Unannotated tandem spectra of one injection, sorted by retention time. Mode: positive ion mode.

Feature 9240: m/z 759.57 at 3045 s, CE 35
502.34;100
496.18;96
478.36;74
497.23;16
443.56;13
575.56;11
603.53;10
499.49;10
503.04;8
737.51;6
741.31;6
504.01;5
479.56;3
481.38;3
715.52;2
520.12;2
576.38;2
468.86;2
587.37;2

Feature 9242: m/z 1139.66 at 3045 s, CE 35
1081.57;100
1121.62;37
1010.53;4
1053.58;4
1082.60;3
1111.60;2
914.46;2

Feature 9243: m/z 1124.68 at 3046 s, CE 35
1066.48;100
1106.57;23
995.54;6
1038.58;4
1096.56;3
1062.72;2
864.51;2
1067.69;2
949.52;2
899.56;1
863.76;1
994.82;1

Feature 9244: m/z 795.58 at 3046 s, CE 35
616.47;100
615.74;49
517.29;38
598.55;12
550.69;11
337.83;8
597.86;8
776.79;8
759.64;8
760.41;8
777.52;8
659.29;7
553.28;7
758.38;7
519.19;6
708.71;6
236.17;6
314.40;5
418.04;5
632.95;5
531.90;5
763.87;5
720.45;4
487.33;4
570.02;4
541.96;4
617.29;4
671.70;4

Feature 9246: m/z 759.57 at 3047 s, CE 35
496.39;100
478.35;67
502.23;65
575.39;22
503.37;14
495.74;11
319.23;9
479.29;9
419.44;8
481.64;8
267.13;8
619.85;7
698.66;7
520.61;6
519.65;6
497.40;5
621.51;5
593.23;4
740.62;4
713.22;4
356.22;4
602.15;4
554.52;3
618.77;3
742.37;3
576.17;3
223.04;3
584.60;3

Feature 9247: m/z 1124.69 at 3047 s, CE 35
1066.62;100
1106.62;28
1065.94;14
995.57;7
1038.57;5
1096.59;4
1067.62;2
864.54;2
1062.67;2
899.47;1
949.65;1
994.57;1

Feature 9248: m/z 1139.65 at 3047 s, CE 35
1081.52;100
1121.57;36
1010.46;4
1111.58;3
1053.53;3
914.56;2
1082.61;1

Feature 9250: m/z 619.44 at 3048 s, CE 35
601.34;100
527.36;40
600.64;40
526.19;32
539.39;30
583.30;23
407.23;20
352.19;18
221.14;13
538.44;11
473.39;11
225.37;11
206.97;11
287.40;9
587.23;9
393.18;9
299.31;9
301.21;8
319.44;8
392.30;7
209.27;7
223.17;7
197.15;7
273.28;6
325.49;6
588.27;6
379.45;6
413.34;5

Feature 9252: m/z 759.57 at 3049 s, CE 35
502.42;100
496.36;44
478.41;33
503.24;23
479.60;23
504.25;18
597.56;15
497.43;15
520.34;13
618.39;13
533.19;9
723.29;7
460.83;5
699.87;5
319.36;4
280.19;4
630.65;4
576.40;3
345.90;3

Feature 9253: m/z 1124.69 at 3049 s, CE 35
1066.62;100
1106.63;26
1065.70;25
995.59;7
1105.71;4
1038.65;4
1096.64;3
994.64;2
864.55;2
1096.02;2
899.48;2
1062.74;1
949.58;1
1067.60;1
863.47;1

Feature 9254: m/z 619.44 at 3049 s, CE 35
601.40;100
526.30;54
527.39;49
600.56;27
583.29;27
539.39;26
221.23;24
353.25;16
352.29;16
525.22;11
393.43;10
365.20;8
544.40;7
391.42;6
375.31;6
289.30;6
312.08;6
392.61;6
545.41;6
207.27;6
253.09;6
509.41;6
538.34;5
565.38;5
209.25;5
472.74;5
417.29;5
301.34;5

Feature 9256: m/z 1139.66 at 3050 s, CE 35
1081.52;100
1121.52;38
1010.55;4
1053.52;3
1111.63;3
1082.61;2
914.52;1
879.41;1

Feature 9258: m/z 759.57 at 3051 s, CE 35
502.43;100
496.35;95
478.30;58
712.42;25
503.59;22
741.82;21
701.07;16
521.39;15
649.83;13
619.21;13
497.33;12
223.23;12
576.53;10
630.67;10
592.49;10
618.60;8
281.97;7
479.56;7
575.70;6
583.32;6
421.35;5
520.48;5
338.11;4
481.26;4
422.25;3
738.02;3

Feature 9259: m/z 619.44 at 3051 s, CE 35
601.37;100
526.39;54
600.43;42
527.42;41
583.38;29
539.25;28
221.19;26
352.33;26
353.42;13
565.48;12
525.24;11
393.33;11
225.20;11
392.43;10
233.10;10
291.35;9
538.37;9
312.22;9
301.35;9
347.33;8
582.42;8
209.15;8
348.21;8
222.24;7
365.40;7
319.33;7
367.36;7
407.27;7

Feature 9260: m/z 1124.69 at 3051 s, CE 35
1066.58;100
1106.60;27
1065.88;12
995.59;6
1096.68;4
1038.57;3
864.46;2
1067.51;2
994.71;2
1062.61;2
949.64;1
863.58;1
899.65;1

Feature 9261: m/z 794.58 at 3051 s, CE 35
615.49;100
597.47;24
553.74;10
557.43;7
337.24;7
476.33;6
735.52;6
461.24;6
653.57;6
463.53;6
469.18;5
489.57;5
709.47;5
499.44;5
502.51;4
679.87;4
356.13;4
532.38;4
339.20;4
345.17;4
659.44;4
351.38;4
517.41;4
505.50;4
521.20;3
681.37;3
539.48;3
544.96;3

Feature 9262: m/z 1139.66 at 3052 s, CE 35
1081.56;100
1121.57;40
1010.44;4
1053.55;3
1111.58;3
1082.62;2
914.62;1
879.34;1

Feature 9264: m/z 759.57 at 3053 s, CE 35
502.37;100
496.31;84
478.35;36
503.44;32
471.68;22
575.26;13
497.25;12
296.30;9
481.01;9
400.34;9
281.01;9
479.40;9
592.50;6
497.90;6
576.37;5
504.25;5
742.84;5
474.02;4
320.52;4
630.14;4
740.53;4
467.30;4
341.50;3
429.40;3
533.36;3
289.16;3
685.40;3
505.41;2

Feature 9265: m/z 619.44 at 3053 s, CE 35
601.46;100
526.37;51
600.57;47
527.37;44
539.36;39
352.12;29
583.49;27
221.15;23
353.27;19
582.56;10
545.37;10
263.30;9
251.29;9
379.33;8
312.30;8
389.23;8
277.11;8
407.38;8
195.14;7
561.34;7
225.27;7
525.30;6
473.29;6
378.25;6
337.16;6
313.22;6
491.37;6
366.28;5

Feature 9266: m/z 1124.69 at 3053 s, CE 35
1066.63;100
1106.60;32
1065.95;19
995.56;6
1096.55;6
1038.66;6
864.59;2
1067.64;2
1062.83;2
949.64;2
994.84;2
863.73;1

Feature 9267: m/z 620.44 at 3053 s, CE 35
602.29;100
584.36;45
561.32;45
528.35;31
409.23;30
540.34;15
353.25;13
589.36;11
314.39;11
221.33;10
408.14;9
601.24;9
560.00;8
301.20;8
302.30;7
276.24;7
247.10;6
225.46;6
224.72;6
539.50;6
503.11;6
352.29;5
358.29;5
238.22;5
255.37;5
354.30;5
334.80;5
189.25;5

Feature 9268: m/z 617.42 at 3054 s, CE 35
525.36;100
599.33;32
221.13;13
598.54;10
581.31;7
459.25;4
299.13;4
233.19;4
225.16;3
197.28;3
511.36;3
507.45;3
364.30;3
235.18;3
209.09;2
559.53;2
287.33;2
249.23;2
339.11;2
377.23;2
359.12;2
271.33;2
223.27;2
261.08;2
413.34;2
431.21;2
211.32;2
247.30;2

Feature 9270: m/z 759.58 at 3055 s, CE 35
496.34;100
502.30;88
478.37;86
575.38;26
497.40;21
520.03;21
504.13;18
593.15;15
592.53;15
443.03;12
503.11;12
320.39;10
399.58;7
714.86;6
469.52;6
521.64;5
375.99;3
576.31;3
299.42;2
723.66;2
727.29;2
479.27;2
570.22;2

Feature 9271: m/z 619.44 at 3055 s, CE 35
601.39;100
527.41;46
526.30;39
600.47;35
583.33;31
539.41;27
353.18;17
221.13;17
352.23;16
538.50;8
587.24;8
377.33;7
407.35;7
225.23;7
602.23;7
393.29;7
301.03;7
561.54;6
375.33;6
209.28;6
445.47;5
349.29;5
289.17;5
330.22;5
286.61;5
317.38;5
509.17;5
582.25;5

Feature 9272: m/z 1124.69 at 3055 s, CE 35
1066.52;100
1106.58;23
995.69;6
1096.57;4
1038.68;3
864.54;2
994.72;2
1067.57;1
898.75;1
863.36;1

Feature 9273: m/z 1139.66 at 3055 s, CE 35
1081.57;100
1121.61;39
1010.60;4
1053.65;3
1111.65;3
1082.35;3
914.47;2
1077.60;1

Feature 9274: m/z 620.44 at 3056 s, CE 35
602.19;100
561.32;67
409.34;37
584.25;36
540.05;33
527.32;22
589.26;20
562.20;17
528.31;14
222.22;11
408.24;10
221.18;10
393.33;9
301.27;9
310.24;9
298.91;8
479.56;8
407.40;7
186.10;7
374.52;7
268.59;7
234.11;7
416.20;7
360.52;6
564.52;6
367.21;6
213.01;6
377.34;6

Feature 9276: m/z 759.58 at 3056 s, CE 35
502.20;100
496.36;72
663.20;29
478.46;24
553.36;22
497.31;16
503.36;12
511.46;10
656.39;8
630.41;6
491.97;5
545.52;5
407.19;5
741.74;4
575.54;4
519.02;3
436.30;3
247.08;3
593.29;3
479.33;2
499.31;2
521.16;2

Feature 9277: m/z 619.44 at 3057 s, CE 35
601.40;100
527.42;32
539.42;28
583.51;25
526.60;19
353.33;17
600.54;16
221.23;13
407.22;12
559.14;12
393.13;11
352.36;11
311.31;9
287.28;8
379.52;8
491.18;8
286.22;7
375.30;7
433.40;6
587.40;6
247.66;6
197.35;6
225.30;6
347.04;5
525.63;5
509.23;5
405.36;5
312.45;5

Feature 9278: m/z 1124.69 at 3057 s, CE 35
1066.54;100
1106.63;25
995.51;6
1038.59;4
1096.65;4
899.53;2
864.61;2
949.53;1
1062.62;1
1067.66;1

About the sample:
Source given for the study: Spinacia oleracea
Mass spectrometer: LTQ-FT (Thermo Fisher Scientific)
This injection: organism: Spinacia oleracea; tissue: leaf; cultivar: Kanaji
Study: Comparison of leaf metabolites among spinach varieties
